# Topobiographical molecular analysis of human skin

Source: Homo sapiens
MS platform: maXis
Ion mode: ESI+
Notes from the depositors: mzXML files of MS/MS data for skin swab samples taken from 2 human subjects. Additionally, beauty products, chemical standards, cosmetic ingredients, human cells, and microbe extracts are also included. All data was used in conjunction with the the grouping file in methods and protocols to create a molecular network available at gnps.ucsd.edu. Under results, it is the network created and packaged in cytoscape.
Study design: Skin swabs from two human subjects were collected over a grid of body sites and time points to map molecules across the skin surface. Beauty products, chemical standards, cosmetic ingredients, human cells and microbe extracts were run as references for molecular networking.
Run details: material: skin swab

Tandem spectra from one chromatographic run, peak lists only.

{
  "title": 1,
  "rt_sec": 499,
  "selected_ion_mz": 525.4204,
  "peak_list": [[522.3854,100],[522.8873,57],[513.8720,38],[521.8834,29],[514.3732,25],[173.1528,25],[214.1560,19],[523.3871,17],[115.1112,13],[174.1574,13],[513.3719,11],[243.1772,11],[272.1966,9],[231.1932,8],[272.6986,8],[514.8741,7],[117.0901,6],[233.1757,6],[301.2179,6],[185.1366,5],[244.1806,5],[301.7201,4],[523.8925,4],[331.2415,4],[487.3267,4],[488.3289,4],[330.2349,3]]
}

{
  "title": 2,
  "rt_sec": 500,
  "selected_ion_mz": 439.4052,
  "peak_list": [[95.0860,100],[95.0461,87],[131.0830,87],[119.0846,78],[123.0781,76],[93.0670,74],[105.0703,74],[421.3532,74],[145.1084,67],[151.0721,63],[135.1166,59],[159.1110,57],[255.2302,57],[157.0985,54],[173.1352,54],[107.0810,52],[123.1112,52],[129.0663,52],[424.4472,52],[163.0778,50],[177.1582,50],[189.1818,50],[107.0522,48],[121.0985,48],[135.0759,48],[356.1788,48],[143.0822,46],[153.0900,46]]
}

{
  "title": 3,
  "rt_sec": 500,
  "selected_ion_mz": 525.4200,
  "peak_list": [[522.3843,100],[522.8860,50],[513.8701,33],[521.8821,24],[514.3718,21],[523.3879,12],[272.1970,11],[173.1526,11],[513.3705,10],[231.1939,10],[243.1757,8],[514.8702,8],[214.1559,8],[301.7194,8],[115.1114,7],[174.1552,7],[117.0924,5],[301.2222,5],[272.6996,5],[523.8882,5],[185.1325,5],[311.2186,5],[273.1940,4],[289.2357,4],[515.3766,4],[330.7404,3]]
}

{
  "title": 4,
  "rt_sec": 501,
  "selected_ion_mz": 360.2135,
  "peak_list": [[163.0751,100],[105.0329,33],[164.0775,25],[106.0364,5],[148.1225,4],[133.1030,3]]
}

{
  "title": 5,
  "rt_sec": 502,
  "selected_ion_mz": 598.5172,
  "peak_list": [[589.9476,100],[366.1310,32],[591.4488,32],[592.4156,32],[592.9313,32],[327.7757,30],[398.3874,24],[273.2135,23],[279.1998,23],[505.4111,23],[117.0898,22],[175.1398,22],[270.2008,22],[320.2389,22],[590.9460,22],[281.2566,21],[317.1475,21],[337.1099,21],[141.1082,20],[291.1958,20],[353.3032,20],[369.2267,20],[163.0703,19],[219.1408,19],[487.3086,19],[596.5852,19],[145.0655,18],[173.1483,18]]
}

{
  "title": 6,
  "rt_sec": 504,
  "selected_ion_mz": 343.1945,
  "peak_list": [[163.0757,100],[105.0324,51],[164.0786,25],[341.2752,15],[164.0518,10],[311.2236,9],[163.1328,6],[184.8860,6],[106.0222,6],[325.1964,6],[149.0970,6],[169.0060,6],[261.1067,6]]
}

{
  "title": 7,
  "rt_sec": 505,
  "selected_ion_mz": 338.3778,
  "peak_list": [[303.3058,100],[321.3175,100],[268.2651,87],[226.2129,58],[191.1786,49],[123.1157,44],[322.3242,37],[107.0860,34],[128.1067,31],[237.2137,30],[251.2407,30],[240.2325,28],[111.0845,23],[165.1204,23],[167.1487,23],[135.1178,22],[137.1342,22],[205.1986,22],[303.1635,22],[333.9268,22],[110.9775,21],[136.1155,21],[151.0966,21],[156.1357,21],[198.1805,21],[304.3090,21],[319.2788,21],[121.1033,20]]
}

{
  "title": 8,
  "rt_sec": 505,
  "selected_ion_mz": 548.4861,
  "peak_list": [[539.9133,100],[540.4114,73],[542.3906,28],[173.1547,25],[542.8935,21],[117.0895,15],[233.1776,15],[337.0985,13],[327.7628,13],[540.9188,12],[356.7856,12],[231.2034,11],[541.4136,11],[249.2090,11],[295.2234,11],[115.1103,10],[309.2290,10],[347.2766,9],[298.7378,9],[429.2944,9],[272.1999,8],[415.3257,8],[101.0966,8],[263.1694,8],[269.7498,8],[330.2461,8],[405.3199,8],[159.1421,7]]
}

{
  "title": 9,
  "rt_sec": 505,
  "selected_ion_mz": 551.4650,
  "peak_list": [[548.9271,100],[539.9141,98],[548.4216,92],[540.4156,57],[542.3870,57],[540.9138,54],[542.8918,34],[299.2416,31],[549.4279,31],[231.1953,29],[115.1108,26],[389.2604,23],[173.1566,22],[543.3921,22],[295.2242,20],[233.1675,20],[330.2421,18],[549.9280,17],[269.7179,16],[272.1966,16],[289.1592,16],[239.2328,15],[117.0925,15],[277.2175,14],[176.1363,13],[541.6804,13],[273.1915,13],[429.2887,13]]
}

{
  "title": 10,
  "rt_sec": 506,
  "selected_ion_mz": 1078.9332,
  "peak_list": [[115.1129,100],[231.2166,74],[173.1595,64],[347.2916,64],[1074.7375,64],[209.1158,59],[1076.8569,59],[117.0915,56],[189.1490,56],[393.0913,56],[153.0925,51],[497.3220,51],[672.6968,51],[1033.4982,51],[167.1423,49],[181.1017,49],[251.0894,49],[289.2244,49],[335.8988,49],[990.5797,49],[1061.7880,41],[1062.7738,38]]
}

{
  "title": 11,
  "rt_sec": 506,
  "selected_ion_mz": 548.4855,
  "peak_list": [[539.9131,100],[540.4128,44],[542.3892,27],[173.1523,26],[540.9135,20],[231.1958,19],[542.8915,16],[541.4193,12],[298.7398,10],[301.2209,10],[270.2224,10],[115.1101,9],[241.1996,9],[272.1976,9],[175.1345,8],[174.1591,7],[541.9202,7],[481.8725,7],[328.2578,6],[214.1526,6],[327.7610,6],[233.1758,6],[243.1771,6],[269.7208,6],[356.7797,6],[117.0907,6],[543.3900,5],[405.3210,4]]
}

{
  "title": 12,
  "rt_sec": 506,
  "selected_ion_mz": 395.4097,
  "peak_list": [[133.1018,100],[159.1165,99],[145.1004,89],[275.2732,73],[227.1765,55],[255.2121,53],[161.1303,46],[131.0856,44],[139.1460,40],[146.1034,38],[119.0840,37],[247.2403,37],[130.0771,36],[201.1637,35],[129.0695,34],[289.2867,34],[91.0553,33],[173.1326,32],[221.2246,32],[147.1176,32],[199.1490,32],[125.1342,30],[149.1316,29],[109.0997,29],[105.0713,27],[185.1284,27],[128.0614,26],[235.2366,26]]
}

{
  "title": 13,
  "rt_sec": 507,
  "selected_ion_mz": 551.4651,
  "peak_list": [[548.4265,100],[548.9283,69],[539.9123,63],[549.4277,52],[540.9159,50],[540.4146,47],[542.3908,38],[173.1534,25],[543.3904,21],[542.8947,19],[231.1959,18],[115.1121,17],[541.4143,16],[233.1747,14],[549.9353,14],[327.7661,12],[295.2234,12],[347.2829,12],[272.1954,12],[301.2164,12],[117.0899,11],[175.1316,10],[214.1530,9],[243.1809,8],[299.2385,8],[298.7410,8],[174.1590,7],[241.2007,7]]
}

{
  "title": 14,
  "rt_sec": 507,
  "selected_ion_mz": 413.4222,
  "peak_list": [[395.3665,100],[396.3693,37],[165.1261,30],[411.3639,24],[159.1161,24],[145.1009,21],[131.0836,20],[171.1158,20],[201.1569,20],[161.0959,17],[125.1313,16],[231.1781,16],[161.1339,15],[173.1353,14],[119.0883,14],[135.1140,14],[157.1046,13],[255.2041,13],[215.1811,13],[117.0657,13],[221.2230,12],[301.1418,11],[285.2551,11],[354.3235,11],[275.2702,11],[147.1200,10],[392.3365,10],[397.3641,10]]
}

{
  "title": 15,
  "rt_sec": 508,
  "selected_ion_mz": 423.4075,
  "peak_list": [[327.2690,100],[339.2659,62],[328.2712,42],[205.1954,39],[217.1957,36],[133.1008,27],[107.0837,26],[175.1423,24],[219.1746,22],[105.0729,21],[131.0859,21],[329.2762,21],[121.1011,20],[147.1182,20],[123.1164,19],[177.1627,18],[119.0843,18],[245.2225,18],[231.2136,16],[295.2539,15],[313.2516,14],[312.2801,13],[123.0826,13],[161.1329,13],[241.1939,13],[245.1911,13],[201.1291,12],[176.1515,12]]
}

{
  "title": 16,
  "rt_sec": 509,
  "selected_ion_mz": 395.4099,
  "peak_list": [[159.1161,100],[145.1009,82],[133.1023,60],[227.1748,41],[105.0690,38],[187.1515,36],[131.0835,36],[173.1322,34],[147.1167,34],[129.0684,30],[117.0695,29],[157.0977,28],[199.1468,28],[255.2112,25],[241.1958,25],[261.2526,24],[177.1604,23],[151.1452,22],[297.2544,21],[213.1649,21],[91.0574,21],[123.1148,20],[215.1846,18],[201.1615,17],[289.2873,17],[275.2740,16],[115.0541,16],[185.1292,16]]
}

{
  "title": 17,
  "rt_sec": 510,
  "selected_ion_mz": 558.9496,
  "peak_list": [[550.8793,100],[550.3764,90],[555.3847,86],[173.1546,69],[553.9218,57],[251.1630,50],[551.3755,48],[557.4433,46],[338.2240,43],[115.1110,42],[252.1589,42],[309.2067,41],[423.1830,40],[463.3673,40],[481.2263,36],[231.1972,35],[554.4379,33],[249.0430,32],[290.2468,30],[531.3839,28],[312.7584,27],[337.1016,27],[299.2303,24],[223.2035,23],[539.9196,23]]
}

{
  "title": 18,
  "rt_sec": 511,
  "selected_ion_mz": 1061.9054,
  "peak_list": [[173.1536,100],[231.1963,70],[289.2367,53],[115.1113,28],[233.1730,17],[117.0891,16],[232.1988,16],[249.2053,16],[755.5462,16],[174.1554,13],[307.2461,12],[465.3356,12],[347.2778,12],[175.1336,11],[349.2656,11],[159.1377,11],[291.2182,10],[290.2403,9],[406.3207,9],[115.0765,8],[407.3028,8],[305.2325,8],[231.1532,8],[367.2711,7],[715.5201,7],[114.9586,7],[505.3262,7],[541.3893,7]]
}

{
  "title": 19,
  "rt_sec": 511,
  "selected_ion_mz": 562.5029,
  "peak_list": [[559.3872,100],[553.9288,90],[558.8903,79],[337.1047,75],[560.3586,66],[554.4356,64],[550.3684,56],[559.8969,55],[560.3946,54],[550.8798,54],[309.1995,39],[173.1508,37],[365.1466,37],[312.7546,35],[540.9100,35],[560.8792,34],[307.1786,33],[551.3868,29],[251.1292,28],[542.8644,28],[554.9378,27],[366.1729,26],[560.0845,25],[280.6891,25],[504.4506,25],[484.4161,24],[249.1558,23],[252.1624,23]]
}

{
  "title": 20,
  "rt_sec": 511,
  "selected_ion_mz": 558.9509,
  "peak_list": [[173.1514,100],[550.8797,77],[554.4306,66],[550.3773,63],[551.3873,62],[115.1108,60],[553.9335,58],[557.4460,57],[231.1974,53],[251.1600,47],[555.3893,43],[233.1660,37],[551.8810,37],[556.4427,35],[338.2352,34],[222.1531,33],[305.1018,32],[405.3102,32],[554.8739,32],[195.1418,31],[523.3843,31],[117.1239,30],[288.9812,30],[309.2053,30],[556.8521,29]]
}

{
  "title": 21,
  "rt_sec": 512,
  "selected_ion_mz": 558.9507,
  "peak_list": [[550.3771,100],[173.1541,58],[553.9210,55],[280.1903,48],[550.8848,47],[245.1392,42],[367.2404,38],[309.2010,38],[551.3947,33],[554.4192,33],[289.2344,28],[191.0019,27],[557.4343,27],[290.2429,26],[558.9509,25],[289.1364,24],[171.1006,23],[231.1899,23],[555.3892,22],[555.8699,22],[375.9421,21],[397.2568,21],[175.1343,21],[193.1180,21],[233.1704,21],[421.0378,21],[446.8246,21],[461.2962,21]]
}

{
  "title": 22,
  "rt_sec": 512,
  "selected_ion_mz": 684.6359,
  "peak_list": [[667.5352,100],[366.1385,72],[133.0849,55],[668.5364,41],[367.1366,38],[648.6433,35],[267.1567,33],[175.0975,26],[290.7275,26],[598.9178,25],[231.0956,24],[677.9821,24],[325.2999,23],[401.3250,23],[648.5673,23],[117.0850,22],[174.1621,22],[203.0678,22],[342.3315,22],[386.3725,22],[439.3043,22],[647.4689,22],[670.1773,22],[177.1158,21],[218.9228,21],[264.2594,21],[282.2775,21],[339.1103,21]]
}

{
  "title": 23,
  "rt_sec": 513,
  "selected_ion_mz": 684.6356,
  "peak_list": [[667.5367,100],[133.0869,96],[684.6454,85],[366.1302,53],[668.5525,46],[265.1429,42],[365.1343,42],[338.1180,40],[341.3373,40],[385.3645,38],[339.1085,37],[367.1555,34],[553.3765,34],[337.1037,33],[227.1318,32],[385.7979,31],[267.1311,28],[149.0921,27],[180.0893,27],[139.1525,26],[424.3658,26],[681.6791,26],[175.1346,25],[235.1637,25],[298.7386,25],[405.3184,25],[221.1350,24],[341.3064,24]]
}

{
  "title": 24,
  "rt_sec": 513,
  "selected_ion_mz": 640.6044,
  "peak_list": [[623.5149,100],[624.5099,62],[638.5023,42],[243.1772,36],[454.3627,32],[637.4567,32],[221.1349,32],[233.1684,29],[372.2357,26],[625.4885,26],[618.4453,25],[356.7686,24],[554.3591,24],[298.7455,23],[602.9249,23],[231.1987,22],[543.3713,22],[133.0923,21],[247.1640,21],[423.3670,21],[433.2958,21],[471.0324,21],[211.0901,21],[296.9064,21],[385.8078,21],[147.1177,20],[173.1578,20],[198.1403,20]]
}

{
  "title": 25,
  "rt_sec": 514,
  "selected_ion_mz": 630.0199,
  "peak_list": [[627.4730,100],[627.9755,44],[619.4584,30],[628.4736,26],[621.9310,18],[618.9614,16],[291.2186,15],[365.1299,15],[595.4418,14],[283.2583,13],[291.1145,12],[98.0743,11],[233.1739,11],[620.4677,11],[216.1696,11],[99.0830,10],[289.1503,10],[406.7967,10],[472.8853,10],[102.0678,9],[212.1400,9],[269.2409,9],[381.0988,9],[443.3438,9],[561.4219,9],[109.1006,9],[149.0193,9],[157.1223,9]]
}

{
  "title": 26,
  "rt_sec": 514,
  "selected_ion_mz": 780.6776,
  "peak_list": [[115.1107,100],[117.0891,49],[337.1031,48],[173.1517,36],[338.1183,29],[125.1404,28],[775.3310,26],[119.9160,21],[232.2003,20],[290.0672,19],[545.3567,19],[423.3189,19],[778.5189,19],[162.9053,18],[196.1276,18],[261.2208,18],[327.7686,18],[767.5504,18],[461.4249,17],[704.4995,17],[245.1178,16],[301.2076,16],[451.3080,16],[177.1134,16],[201.1123,16],[298.2852,16],[549.3150,16],[733.3379,16]]
}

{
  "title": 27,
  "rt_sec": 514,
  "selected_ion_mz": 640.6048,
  "peak_list": [[623.5095,100],[624.5095,43],[371.2195,21],[133.0834,15],[330.2316,14],[625.5151,14],[177.1103,12],[327.7626,12],[117.0901,11],[221.1396,10],[407.2957,10],[289.2450,10],[291.2154,10],[301.2214,10],[231.1935,10],[325.1993,9],[365.1380,9],[127.1500,9],[173.1489,9],[299.2440,8],[269.7242,8],[342.3306,7],[134.0941,7],[225.8101,7],[385.3706,7],[638.6972,7],[290.2263,7],[329.7549,7]]
}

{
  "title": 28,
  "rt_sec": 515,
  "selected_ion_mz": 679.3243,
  "peak_list": [[365.1350,100],[337.1040,57],[366.1396,30],[338.1082,28],[677.4541,5],[367.1460,4],[676.6038,4],[283.2624,3]]
}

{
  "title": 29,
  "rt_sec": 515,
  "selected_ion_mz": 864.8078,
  "peak_list": [[283.2630,100],[284.2679,25],[243.1761,10],[173.1520,9],[850.5112,6],[298.7383,6],[556.4301,6],[203.1645,6],[232.1747,6],[183.2299,5],[253.1385,5],[575.4049,5],[97.0649,5],[158.0771,5],[269.7175,5],[299.2474,5],[485.3270,5],[535.4016,5],[859.6563,5],[165.1563,5],[195.1377,5],[635.5356,5],[134.1073,5],[150.0769,5],[231.1959,5],[268.1655,5],[272.2047,5],[287.2737,5]]
}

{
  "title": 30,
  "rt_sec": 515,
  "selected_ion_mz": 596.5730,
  "peak_list": [[579.4831,100],[580.4886,43],[327.2019,24],[341.3410,23],[177.1108,18],[221.1397,17],[581.4951,12],[309.1872,11],[385.3683,10],[133.0860,9],[253.2804,7],[337.0987,7],[386.3751,7],[161.1175,7],[144.0876,6],[137.0076,6],[117.0700,5],[163.0041,5],[175.1396,5],[298.2731,5],[437.3771,5],[185.1292,5],[327.7718,5],[173.1539,5],[297.3324,5],[99.0789,5],[169.1945,5],[238.1461,5]]
}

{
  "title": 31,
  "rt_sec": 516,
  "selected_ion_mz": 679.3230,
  "peak_list": [[365.1345,100],[337.1029,41],[366.1407,23],[338.1060,17],[367.1348,6],[677.4626,4],[676.4763,3],[298.7589,3],[275.1778,3],[299.2574,3],[243.1737,3]]
}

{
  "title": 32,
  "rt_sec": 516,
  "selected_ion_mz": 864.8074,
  "peak_list": [[283.2633,100],[284.2653,13],[285.2702,7],[521.3826,6],[269.7215,6],[214.1570,6],[193.1224,5],[270.7107,5],[298.7486,5],[162.0916,5],[295.2742,5],[299.2574,5],[386.3678,5],[413.2698,5],[861.5706,5],[173.1548,5],[307.7257,5],[357.2753,5],[164.9824,5],[272.2020,5],[280.6898,5],[301.7112,5],[365.1274,5],[582.4171,5],[608.4042,5],[793.5834,5],[859.1323,5],[123.0781,4]]
}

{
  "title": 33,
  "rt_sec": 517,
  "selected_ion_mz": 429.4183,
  "peak_list": [[393.3524,100],[412.3662,58],[95.0842,54],[223.1387,54],[142.0811,51],[133.1019,47],[410.3529,46],[159.1185,43],[247.2356,41],[182.1091,37],[411.3617,37],[147.1200,36],[121.0704,35],[239.1867,35],[271.2016,34],[115.0502,31],[323.2736,31],[96.0898,30],[365.1402,30],[135.1129,29],[145.1016,29],[175.1162,29],[215.1796,29],[306.2348,29],[313.2903,29],[123.0799,28],[188.1577,28],[225.1680,28]]
}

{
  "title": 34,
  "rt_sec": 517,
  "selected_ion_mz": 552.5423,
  "peak_list": [[535.4565,100],[536.4594,36],[283.1756,20],[231.1939,11],[214.1544,11],[341.3420,10],[537.4573,9],[117.0901,9],[173.1514,9],[133.0843,9],[185.1311,8],[115.1108,7],[243.1769,7],[309.2262,7],[272.1981,6],[177.1128,6],[447.3993,6],[221.1367,6],[389.2576,5],[387.3598,5],[429.2802,5],[465.3791,5],[544.3815,5],[174.1543,4],[215.1416,4],[279.1564,4],[385.3719,4],[139.1148,4]]
}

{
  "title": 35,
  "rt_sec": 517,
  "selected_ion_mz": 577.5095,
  "peak_list": [[568.9348,100],[569.4372,77],[173.1529,42],[571.4132,40],[115.1116,31],[569.9299,29],[337.1043,28],[365.1366,26],[269.7158,24],[571.9042,21],[231.1941,20],[338.1097,17],[327.7592,16],[572.4106,14],[570.9490,14],[233.1750,13],[117.0897,13],[371.2424,12],[366.1476,11],[241.2050,10],[415.3216,10],[543.3826,10],[214.1438,9],[270.9745,9],[299.2401,9],[115.0780,9],[227.1970,9],[234.1888,9]]
}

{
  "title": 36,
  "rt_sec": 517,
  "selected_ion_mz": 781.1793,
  "peak_list": [[173.1535,100],[337.1081,68],[117.0897,60],[772.0791,60],[231.1938,44],[115.1127,39],[233.1732,39],[338.1111,37],[175.1317,34],[779.5172,34],[778.5989,29],[193.1512,26],[368.2299,25],[429.2856,25],[779.5719,25],[328.2615,24],[387.2907,24],[137.0938,23],[149.0992,23],[213.1109,23],[407.3119,23],[174.1504,22],[184.0784,22],[712.8241,22]]
}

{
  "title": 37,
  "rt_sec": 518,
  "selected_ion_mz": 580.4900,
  "peak_list": [[577.9497,100],[577.4484,83],[569.4351,51],[578.4499,47],[568.9324,43],[571.4109,32],[569.9343,23],[115.1107,23],[571.9102,22],[173.1533,19],[578.9532,17],[298.7375,15],[231.1957,12],[117.0901,11],[272.1940,11],[570.4369,11],[233.1781,10],[357.2879,7],[356.7766,7],[175.1288,6],[243.1764,6],[386.3105,6],[289.2346,6],[572.4234,6],[269.7191,5],[485.3493,5],[157.1221,5],[118.0933,5]]
}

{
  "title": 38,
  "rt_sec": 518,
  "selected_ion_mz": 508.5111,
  "peak_list": [[491.4299,100],[492.4333,33],[133.0854,31],[239.1509,21],[177.1125,16],[493.4351,14],[341.3373,10],[221.1310,9],[240.1521,7],[183.2063,6],[253.2854,5],[466.8641,5],[492.3155,5],[369.2759,5],[457.2229,5],[163.1158,4],[200.9711,4],[297.3164,4],[118.0940,4],[254.2814,4],[385.3698,4],[483.3442,4],[241.1507,4],[313.3031,4],[405.3298,4],[443.2762,4],[465.3687,4],[486.8298,4]]
}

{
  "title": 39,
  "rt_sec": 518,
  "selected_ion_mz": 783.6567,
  "peak_list": [[780.5915,100],[781.0940,88],[781.5955,53],[782.0950,37],[173.1526,20],[115.1107,16],[117.0902,12],[772.0745,10],[175.1310,10],[337.1027,7],[231.1909,6],[773.5958,6],[780.8840,4],[407.3016,4],[774.5640,4],[139.0780,4],[659.4821,4],[775.1805,4],[301.2176,4],[506.3273,4],[319.0549,3],[115.0728,3],[298.7384,3],[327.7465,3],[410.2642,3],[489.3159,3],[500.3903,3]]
}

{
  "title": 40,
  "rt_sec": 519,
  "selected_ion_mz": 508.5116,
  "peak_list": [[491.4324,100],[239.1496,48],[492.4294,33],[133.0858,16],[167.1038,14],[177.1107,12],[493.4397,12],[307.2762,8],[182.0958,8],[192.1110,7],[198.2298,7],[207.0996,7],[483.8156,7],[117.0894,7],[193.1292,7],[221.1408,7],[337.0947,7],[468.2660,7],[188.1033,6],[211.1304,6],[217.0766,6],[268.1425,6],[332.8016,6],[463.3979,6],[253.2792,6],[297.3157,6],[341.3416,6],[357.3281,6]]
}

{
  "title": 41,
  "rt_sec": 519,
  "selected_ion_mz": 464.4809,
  "peak_list": [[447.4054,100],[448.4082,28],[195.1228,27],[133.0864,15],[177.1104,14],[141.1655,6],[255.2700,5],[183.2082,5],[449.4120,5],[196.1263,5],[178.1178,4],[341.3368,4],[117.0882,4],[142.1706,4],[313.3150,4],[122.1074,4],[155.1807,3],[151.0893,3],[197.1228,3],[387.2674,3],[183.0361,3],[417.3583,3]]
}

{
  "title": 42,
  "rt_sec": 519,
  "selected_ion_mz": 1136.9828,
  "peak_list": [[173.1523,100],[1133.0883,73],[1119.8485,58],[556.3453,56],[862.6547,56],[115.1082,53],[1052.2722,53],[117.0980,51],[522.3704,51],[1119.9225,49],[365.1396,47],[533.3561,47],[1107.3033,47],[1111.6144,47],[131.0853,44],[151.1064,44],[448.9077,44],[540.4367,44],[116.1105,42],[184.8913,42],[362.0187,42],[423.3300,42],[914.5609,42],[231.1955,36]]
}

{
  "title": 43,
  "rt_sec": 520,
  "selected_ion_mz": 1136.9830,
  "peak_list": [[173.1504,100],[231.1971,92],[115.1130,53],[347.2747,47],[1119.8219,40],[175.1372,35],[1120.8674,35],[357.2382,33],[1133.5309,33],[625.3918,32],[309.2172,30],[115.0760,29],[254.1169,29],[725.3217,29],[145.1039,27],[224.8760,27],[710.2846,27],[101.0999,25],[118.0942,25],[382.2875,25],[421.2262,25],[174.1493,24],[233.1709,24],[289.2404,24],[405.3119,24],[1119.5840,24],[117.0875,22],[1119.7479,18]]
}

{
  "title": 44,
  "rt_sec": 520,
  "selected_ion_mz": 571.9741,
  "peak_list": [[173.1532,100],[569.4343,98],[568.9353,62],[231.1947,48],[569.9351,41],[117.0910,38],[115.1101,33],[233.1734,28],[243.1768,28],[214.1538,24],[289.2365,23],[272.1967,22],[270.2204,20],[269.7187,19],[327.7644,18],[330.2389,17],[405.3180,16],[175.1316,16],[241.1983,14],[301.2162,12],[298.7374,11],[174.1558,11],[299.2388,10],[347.2786,10],[570.4399,10],[291.2158,10],[543.3843,9],[521.4037,8]]
}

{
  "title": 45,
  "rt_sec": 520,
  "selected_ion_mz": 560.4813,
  "peak_list": [[173.1541,100],[233.1767,53],[291.2175,50],[115.1111,43],[117.0910,31],[175.1355,22],[231.1951,22],[349.2556,18],[289.2399,16],[407.3026,15],[176.1349,14],[234.1805,13],[115.0747,12],[232.2039,12],[174.1354,12],[174.1564,12],[425.3069,11],[524.3835,10],[523.3848,10],[173.1142,9],[465.3434,9],[408.3068,8],[466.3280,8],[483.3611,8],[550.3734,8],[251.1663,7],[191.1369,6],[425.3324,6]]
}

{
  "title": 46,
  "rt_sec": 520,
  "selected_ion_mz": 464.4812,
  "peak_list": [[447.4026,100],[448.4067,27],[195.1210,24],[133.0839,12],[341.3484,12],[313.3078,11],[141.1594,8],[151.0961,8],[449.4019,8],[229.7680,7],[105.0663,7],[177.1108,7],[421.3571,7],[239.1581,6],[290.1689,6],[365.1386,6],[449.3336,6],[381.2542,5],[107.0662,5],[118.0920,5],[139.1454,5],[164.1461,5],[196.1245,5],[303.0704,5],[344.1406,5],[357.3660,5],[419.3146,5],[155.1883,5]]
}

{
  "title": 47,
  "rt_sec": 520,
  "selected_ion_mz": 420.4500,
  "peak_list": [[151.0964,100],[403.3774,76],[404.3840,39],[133.0853,17],[134.0890,15],[171.1321,15],[152.1019,13],[253.2840,12],[153.0970,11],[155.1794,9],[404.1425,9],[163.0704,9],[297.3315,9],[384.3271,9],[211.2404,8],[319.0732,8],[338.1080,8],[337.1064,8],[365.1466,8],[135.0940,7],[125.1359,7],[183.0389,7],[341.3396,7],[342.7883,7],[365.0212,7],[418.3422,7],[183.2084,6]]
}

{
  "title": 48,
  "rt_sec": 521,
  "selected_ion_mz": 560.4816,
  "peak_list": [[173.1538,100],[175.1336,42],[233.1757,38],[115.1112,38],[117.0904,37],[291.2156,36],[231.1956,28],[349.2581,24],[465.3419,16],[407.2975,15],[174.1548,12],[203.1610,10],[116.1153,8],[176.1354,8],[309.2296,8],[231.1555,7],[408.3028,5],[523.3850,5],[292.2194,5],[350.2686,5],[289.2344,5],[175.1617,4],[484.3609,4],[234.1739,4],[262.1937,4],[204.1536,4],[118.0938,4],[232.1866,4]]
}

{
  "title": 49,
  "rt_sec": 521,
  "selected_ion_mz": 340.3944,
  "peak_list": [[338.1071,100],[105.0335,53],[163.0743,46],[320.7660,10],[201.1040,9],[227.1657,8],[338.0564,8],[205.1503,7],[269.3031,7]]
}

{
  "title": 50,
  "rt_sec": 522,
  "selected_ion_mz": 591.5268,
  "peak_list": [[588.4140,100],[588.9140,98],[587.9108,83],[579.9020,49],[589.4042,41],[583.4525,39],[580.4012,34],[117.0891,24],[582.9444,24],[569.4192,23],[173.1572,21],[115.1116,20],[174.1535,20],[365.1369,19],[583.9518,18],[231.1967,17],[330.2391,16],[589.4998,15],[309.6952,14],[337.0966,14],[347.2792,14],[588.5181,14],[584.0061,13],[588.0874,13],[588.7545,13],[289.1843,13],[530.8206,12],[568.9343,12]]
}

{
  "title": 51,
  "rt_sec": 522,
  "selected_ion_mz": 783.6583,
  "peak_list": [[781.0970,100],[780.5982,96],[781.5985,51],[782.1002,34],[173.1531,17],[117.0901,13],[115.1121,9],[231.1947,8],[175.1308,6],[233.1747,5],[772.5895,5],[772.0844,5],[773.0780,5],[429.2761,4],[116.1165,4],[255.1540,4],[232.1918,4],[215.1732,3],[427.2936,3],[101.0947,3]]
}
